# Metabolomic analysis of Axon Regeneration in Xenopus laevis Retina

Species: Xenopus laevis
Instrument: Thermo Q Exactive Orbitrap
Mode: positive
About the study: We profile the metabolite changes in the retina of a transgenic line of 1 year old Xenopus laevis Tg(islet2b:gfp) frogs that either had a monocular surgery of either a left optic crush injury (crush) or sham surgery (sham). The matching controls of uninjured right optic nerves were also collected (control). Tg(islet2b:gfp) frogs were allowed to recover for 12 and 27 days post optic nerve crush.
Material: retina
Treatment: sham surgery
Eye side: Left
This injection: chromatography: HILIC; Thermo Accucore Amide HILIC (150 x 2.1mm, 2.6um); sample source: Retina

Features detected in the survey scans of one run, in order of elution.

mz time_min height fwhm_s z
340.3924 2.12 3.6e5 6 -
487.3588 2.12 3.6e5 4 -
289.1401 2.12 3.6e5 7 -
162.1272 2.12 3.5e5 8 -
415.3015 2.12 3.5e5 5 -
414.2138 2.12 3.5e5 7 -
516.3875 2.12 3.5e5 4 -
303.1405 2.12 3.5e5 6 -
416.2835 2.12 3.5e5 4 -
546.3980 2.12 3.5e5 7 -
474.2898 2.12 3.4e5 5 -
550.3494 2.12 3.4e5 4 -
830.5000 2.12 3.3e5 4 -
394.3513 2.12 3.3e5 4 -
421.2333 2.12 3.2e5 5 -
126.1275 2.12 3.1e5 4 -
380.3356 2.12 3.1e5 3 -
270.2421 2.12 3.0e5 7 -
557.1773 2.12 3.0e5 6 -
389.2494 2.12 3.0e5 4 -
462.2964 2.12 3.0e5 5 -
703.3767 2.12 3.0e5 4 -
550.6266 2.12 3.0e5 8 -
613.3388 2.12 3.0e5 6 -
573.2957 2.12 2.9e5 7 -
389.1766 2.12 2.9e5 7 -
462.2402 2.12 2.9e5 5 -
454.3721 2.12 2.9e5 4 -
380.3296 2.12 2.9e5 3 -
807.4030 2.12 2.8e5 4 -
410.3461 2.12 2.8e5 4 -
459.3274 2.12 2.8e5 3 -
138.0910 2.12 2.8e5 7 -
658.5081 2.12 2.8e5 5 -
272.2574 2.12 2.8e5 7 -
87.0920 2.14 6.0e5 5 -
121.0161 2.14 3.2e5 4 -
87.0920 2.25 6.5e5 4 -
332.3197 2.31 2.1e5 3 -
565.3604 2.31 1.9e5 3 -
